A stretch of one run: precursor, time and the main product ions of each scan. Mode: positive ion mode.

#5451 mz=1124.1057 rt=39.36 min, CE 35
peaks <- data.frame(mz = c(791.125, 878.038, 879.138, 891.200, 891.851, 991.155, 992.172, 1059.087, 1121.383),
  intensity = c(68, 54, 38, 60, 71, 89, 100, 20, 17))

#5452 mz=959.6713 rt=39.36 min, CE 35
peaks <- data.frame(mz = c(841.768, 916.376, 921.351, 924.187, 941.977, 942.987),
  intensity = c(48, 100, 29, 20, 81, 99))

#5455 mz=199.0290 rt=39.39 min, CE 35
peaks <- data.frame(mz = c(67.032, 69.075, 78.919, 80.983, 83.043, 86.081, 93.008, 94.928, 96.906, 100.022, 107.032, 109.054, 111.105, 114.044, 121.115, 124.978, 128.105, 157.979, 181.132),
  intensity = c(5, 10, 4, 12, 18, 4, 10, 13, 17, 6, 12, 4, 9, 8, 11, 7, 4, 100, 8))

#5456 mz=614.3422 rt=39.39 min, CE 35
peaks <- data.frame(mz = c(262.987, 311.177, 324.341, 341.979, 454.449, 490.097, 504.484, 516.487, 525.671, 532.230, 549.893, 567.844, 569.077, 570.601, 572.395, 577.972, 588.321, 593.457, 596.005, 596.887, 597.511, 599.775, 600.717, 605.571),
  intensity = c(6, 14, 6, 13, 9, 21, 24, 8, 5, 16, 13, 13, 7, 25, 5, 13, 19, 21, 100, 13, 10, 13, 8, 10))

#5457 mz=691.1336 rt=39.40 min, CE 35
peaks <- data.frame(mz = c(356.754, 403.320, 435.150, 529.225, 605.649, 621.170, 625.334, 626.520, 632.727, 641.274, 645.196, 648.672, 669.474, 673.024),
  intensity = c(23, 11, 22, 64, 39, 11, 100, 25, 52, 15, 24, 19, 92, 35))

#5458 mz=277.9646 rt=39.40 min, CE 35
peaks <- data.frame(mz = c(121.140, 133.145, 218.204, 231.194, 233.762, 235.270, 237.067, 241.203, 259.069, 260.154, 263.916),
  intensity = c(5, 4, 9, 26, 15, 100, 66, 5, 10, 26, 9))

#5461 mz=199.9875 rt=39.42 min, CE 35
peaks <- data.frame(mz = c(158.863),
  intensity = c(100))

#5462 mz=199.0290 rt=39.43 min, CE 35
peaks <- data.frame(mz = c(68.916, 71.932, 79.019, 80.975, 82.944, 93.064, 95.064, 97.080, 99.984, 107.008, 110.928, 113.949, 121.024, 125.034, 128.133, 157.916, 163.167, 180.992),
  intensity = c(14, 4, 5, 14, 26, 11, 12, 24, 10, 13, 13, 8, 15, 6, 7, 100, 5, 4))

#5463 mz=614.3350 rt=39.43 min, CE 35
peaks <- data.frame(mz = c(223.245, 300.917, 356.953, 446.021, 461.536, 471.188, 505.914, 517.733, 520.403, 521.131, 525.837, 567.582, 568.710, 572.401, 574.458, 578.765, 587.876, 594.798, 595.885, 596.660, 597.374, 598.784, 599.733),
  intensity = c(49, 19, 40, 32, 10, 21, 36, 9, 8, 29, 26, 60, 48, 18, 45, 61, 35, 35, 77, 100, 14, 10, 10))

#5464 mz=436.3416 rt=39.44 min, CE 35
peaks <- data.frame(mz = c(148.859, 390.973, 394.717, 418.059, 418.931),
  intensity = c(6, 100, 7, 11, 4))

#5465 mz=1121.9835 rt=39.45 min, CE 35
peaks <- data.frame(mz = c(671.317, 678.414, 758.177, 767.057, 778.019, 778.863, 790.095, 858.200, 878.065, 879.081, 890.145, 891.064, 990.161, 991.132, 1007.854, 1107.724),
  intensity = c(9, 5, 7, 7, 17, 5, 11, 11, 63, 5, 58, 4, 100, 17, 7, 5))

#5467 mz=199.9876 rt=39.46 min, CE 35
peaks <- data.frame(mz = c(158.880),
  intensity = c(100))

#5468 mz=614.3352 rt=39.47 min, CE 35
peaks <- data.frame(mz = c(314.165, 323.898, 371.254, 453.064, 509.733, 520.887, 536.943, 568.115, 568.987, 569.720, 572.890, 576.707, 577.974, 590.943, 595.974, 596.892, 605.037),
  intensity = c(5, 10, 20, 28, 9, 25, 13, 100, 40, 14, 11, 13, 19, 13, 12, 35, 36))

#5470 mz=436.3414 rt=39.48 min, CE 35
peaks <- data.frame(mz = c(148.894, 383.454, 390.432, 391.106, 394.769, 418.261, 427.452),
  intensity = c(4, 7, 41, 100, 13, 6, 13))

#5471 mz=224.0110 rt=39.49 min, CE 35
peaks <- data.frame(mz = c(153.120, 182.936, 196.181, 200.842, 205.143, 206.144, 207.045, 208.013),
  intensity = c(11, 100, 4, 7, 10, 6, 19, 5))

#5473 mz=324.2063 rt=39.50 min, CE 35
peaks <- data.frame(mz = c(268.139),
  intensity = c(100))

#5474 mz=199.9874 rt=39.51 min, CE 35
peaks <- data.frame(mz = c(158.889),
  intensity = c(100))

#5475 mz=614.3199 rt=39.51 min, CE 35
peaks <- data.frame(mz = c(281.313, 357.125, 428.834, 436.772, 493.090, 497.460, 553.158, 555.624, 567.677, 570.964, 573.126, 573.826, 578.272, 581.445, 586.066, 587.477, 588.675, 590.456, 595.974, 597.195, 599.162, 604.552),
  intensity = c(13, 14, 19, 14, 7, 13, 5, 20, 8, 10, 63, 11, 9, 19, 17, 28, 12, 13, 100, 13, 6, 42))

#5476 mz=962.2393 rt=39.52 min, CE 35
peaks <- data.frame(mz = c(794.452, 832.922, 855.447, 897.523, 909.778, 913.710, 916.498, 925.641, 943.853, 953.102),
  intensity = c(28, 49, 23, 100, 75, 33, 29, 64, 67, 98))

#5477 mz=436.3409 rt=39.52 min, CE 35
peaks <- data.frame(mz = c(227.954, 279.124, 373.005, 390.478, 391.132, 392.266, 393.342, 394.951, 418.088),
  intensity = c(7, 5, 4, 21, 100, 6, 4, 18, 19))

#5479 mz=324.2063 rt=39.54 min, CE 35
peaks <- data.frame(mz = c(212.055, 268.153),
  intensity = c(4, 100))

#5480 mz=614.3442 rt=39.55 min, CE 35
peaks <- data.frame(mz = c(360.401, 447.101, 463.555, 478.841, 480.558, 492.327, 500.207, 565.456, 568.028, 568.815, 581.324, 591.381, 594.475, 595.151, 596.058, 597.047),
  intensity = c(12, 18, 22, 19, 7, 9, 14, 17, 23, 29, 8, 17, 14, 14, 100, 47))

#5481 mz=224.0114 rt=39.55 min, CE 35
peaks <- data.frame(mz = c(152.049, 153.076, 182.894, 200.829, 207.163),
  intensity = c(6, 10, 100, 7, 16))

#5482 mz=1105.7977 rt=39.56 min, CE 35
peaks <- data.frame(mz = c(654.414, 763.989, 1008.335, 1050.744, 1069.560, 1075.079, 1087.769, 1092.739, 1097.634),
  intensity = c(25, 47, 9, 39, 14, 11, 100, 44, 27))

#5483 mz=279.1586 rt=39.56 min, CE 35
peaks <- data.frame(mz = c(148.997, 166.933, 201.053, 204.181, 204.935, 207.211, 232.982, 237.904, 243.224, 251.046, 261.026),
  intensity = c(46, 57, 8, 10, 100, 4, 11, 24, 5, 9, 44))

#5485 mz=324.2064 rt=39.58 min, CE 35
peaks <- data.frame(mz = c(268.166),
  intensity = c(100))

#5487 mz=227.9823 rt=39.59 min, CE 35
peaks <- data.frame(mz = c(186.874),
  intensity = c(100))

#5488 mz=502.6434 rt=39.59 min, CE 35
peaks <- data.frame(mz = c(269.313, 287.226, 340.141, 363.016, 387.798, 413.884, 431.529, 439.305, 456.135, 456.943, 458.979, 461.926, 464.039, 465.857, 474.525, 484.220, 485.047, 485.804),
  intensity = c(9, 8, 6, 9, 10, 38, 10, 39, 26, 8, 11, 5, 41, 14, 5, 37, 100, 15))

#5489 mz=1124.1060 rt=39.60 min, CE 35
peaks <- data.frame(mz = c(783.606, 859.171, 879.156, 991.279, 992.087, 1008.773, 1095.496, 1114.316, 1124.115),
  intensity = c(15, 38, 27, 100, 84, 35, 15, 38, 52))

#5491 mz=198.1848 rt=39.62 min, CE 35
peaks <- data.frame(mz = c(66.982, 68.930, 71.034, 72.024, 78.996, 81.021, 82.987, 85.106, 86.049, 92.978, 95.044, 97.110, 100.044, 106.961, 109.043, 110.067, 110.954, 114.043, 120.967, 123.036, 125.096, 128.001, 135.072, 139.085, 142.089, 157.007, 180.116, 181.225),
  intensity = c(13, 46, 12, 19, 19, 45, 100, 10, 15, 48, 46, 75, 35, 66, 12, 4, 29, 39, 40, 5, 22, 30, 9, 8, 5, 44, 34, 6))

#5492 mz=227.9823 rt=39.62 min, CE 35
peaks <- data.frame(mz = c(186.973),
  intensity = c(100))

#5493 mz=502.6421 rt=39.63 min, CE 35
peaks <- data.frame(mz = c(231.846, 281.253, 287.215, 367.064, 418.250, 420.452, 430.309, 432.996, 435.215, 439.794, 442.924, 444.310, 455.796, 456.515, 459.004, 460.805, 461.469, 466.216, 473.920, 476.542, 478.966, 484.543, 485.251, 489.944),
  intensity = c(8, 59, 12, 18, 8, 6, 4, 5, 19, 6, 9, 4, 27, 59, 38, 55, 16, 29, 14, 5, 30, 66, 100, 13))

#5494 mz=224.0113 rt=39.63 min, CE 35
peaks <- data.frame(mz = c(151.884, 153.005, 178.112, 182.954, 200.976, 205.104, 206.094, 207.029, 208.074),
  intensity = c(9, 7, 7, 100, 10, 6, 7, 27, 4))

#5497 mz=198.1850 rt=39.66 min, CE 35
peaks <- data.frame(mz = c(66.993, 68.971, 71.013, 72.045, 79.056, 81.011, 82.950, 85.010, 85.965, 93.100, 95.047, 96.009, 96.973, 100.086, 107.096, 109.070, 111.041, 114.021, 121.094, 123.096, 124.080, 125.030, 128.024, 134.979, 156.192, 156.964, 163.156, 180.108),
  intensity = c(15, 50, 9, 24, 23, 44, 97, 8, 17, 40, 50, 8, 100, 38, 66, 15, 30, 29, 55, 8, 9, 22, 33, 14, 24, 57, 16, 36))

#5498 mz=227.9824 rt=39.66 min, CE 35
peaks <- data.frame(mz = c(186.880),
  intensity = c(100))

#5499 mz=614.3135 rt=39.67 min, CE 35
peaks <- data.frame(mz = c(312.972, 347.229, 419.000, 473.948, 516.293, 523.473, 533.269, 540.815, 543.110, 560.067, 567.926, 568.615, 586.967, 593.508, 595.157, 596.050, 596.930, 605.628),
  intensity = c(18, 10, 20, 47, 4, 10, 23, 11, 51, 75, 10, 30, 72, 100, 16, 61, 12, 26))

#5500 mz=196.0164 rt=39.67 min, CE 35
peaks <- data.frame(mz = c(132.969, 138.025, 139.026, 151.088, 154.952, 177.942, 184.183),
  intensity = c(6, 100, 13, 7, 65, 7, 5))

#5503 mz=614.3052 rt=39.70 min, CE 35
peaks <- data.frame(mz = c(189.941, 318.097, 405.354, 556.415, 557.156, 568.109, 577.098, 578.012, 582.853, 585.589, 595.145, 596.151, 596.859, 601.284),
  intensity = c(22, 8, 21, 16, 15, 22, 14, 39, 4, 9, 19, 100, 9, 7))

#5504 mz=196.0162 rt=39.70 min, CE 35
peaks <- data.frame(mz = c(88.920, 138.024, 139.059, 152.019, 154.812),
  intensity = c(6, 100, 17, 6, 71))

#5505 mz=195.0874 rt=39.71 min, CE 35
peaks <- data.frame(mz = c(88.946, 110.086, 133.050, 137.997, 151.054, 154.045, 177.096),
  intensity = c(19, 4, 23, 100, 11, 6, 14))

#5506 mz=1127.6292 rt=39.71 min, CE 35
peaks <- data.frame(mz = c(1012.190, 1109.907),
  intensity = c(83, 100))

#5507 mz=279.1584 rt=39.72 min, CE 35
peaks <- data.frame(mz = c(149.038, 166.969, 204.884, 221.080, 237.193, 237.988, 255.777, 261.092, 270.817),
  intensity = c(48, 62, 100, 4, 9, 25, 8, 34, 5))

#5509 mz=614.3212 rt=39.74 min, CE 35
peaks <- data.frame(mz = c(255.315, 352.335, 385.195, 406.014, 423.402, 486.121, 501.575, 516.997, 521.970, 567.840, 568.923, 570.692, 572.549, 573.335, 574.329, 578.271, 588.687, 591.654, 596.275, 596.985),
  intensity = c(4, 7, 20, 4, 33, 8, 7, 12, 11, 32, 18, 10, 29, 39, 5, 20, 15, 25, 100, 33))

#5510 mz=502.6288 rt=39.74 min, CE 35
peaks <- data.frame(mz = c(172.001, 209.036, 220.901, 306.059, 327.836, 348.050, 379.082, 388.345, 424.491, 439.352, 442.386, 457.367, 462.152, 467.750, 475.329, 483.057, 484.462, 485.362, 494.126),
  intensity = c(8, 7, 25, 8, 16, 6, 13, 5, 21, 18, 14, 16, 11, 8, 33, 9, 100, 44, 32))

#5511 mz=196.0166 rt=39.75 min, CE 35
peaks <- data.frame(mz = c(138.010, 139.074, 154.884, 178.118, 184.173),
  intensity = c(100, 19, 68, 7, 7))

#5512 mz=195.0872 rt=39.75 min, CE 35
peaks <- data.frame(mz = c(89.014, 133.037, 138.013, 153.997, 163.083, 177.095),
  intensity = c(10, 13, 100, 5, 5, 12))

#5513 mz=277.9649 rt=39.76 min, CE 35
peaks <- data.frame(mz = c(161.061, 175.016, 194.036, 207.192, 218.225, 221.112, 231.064, 232.136, 235.211, 236.957, 246.243, 250.029, 259.247, 260.173),
  intensity = c(5, 5, 5, 4, 4, 7, 30, 9, 100, 95, 4, 5, 11, 13))

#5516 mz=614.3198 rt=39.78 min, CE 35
peaks <- data.frame(mz = c(264.743, 373.359, 397.367, 413.418, 435.024, 436.724, 455.020, 465.399, 478.180, 495.892, 500.258, 502.995, 567.827, 568.611, 571.044, 572.916, 585.930, 588.758, 592.846, 595.891, 596.945, 598.773),
  intensity = c(11, 7, 23, 47, 6, 26, 4, 9, 9, 16, 12, 19, 15, 18, 15, 20, 18, 11, 100, 80, 64, 50))

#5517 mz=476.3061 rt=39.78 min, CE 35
peaks <- data.frame(mz = c(458.758, 459.421),
  intensity = c(24, 100))

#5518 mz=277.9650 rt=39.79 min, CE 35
peaks <- data.frame(mz = c(123.144, 137.134, 189.240, 203.051, 215.189, 221.209, 231.017, 232.071, 234.041, 235.206, 237.064, 257.320, 258.911, 260.194, 261.275, 262.182, 269.300),
  intensity = c(5, 5, 6, 6, 6, 6, 17, 12, 4, 100, 61, 4, 5, 32, 7, 5, 11))

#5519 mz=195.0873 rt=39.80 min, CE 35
peaks <- data.frame(mz = c(88.962, 133.031, 138.002, 151.091, 177.112),
  intensity = c(11, 12, 100, 5, 16))

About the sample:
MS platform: LTQ-FT (Thermo Fisher Scientific)
Run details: blank injection
Data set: LC-MS analysis of parsley
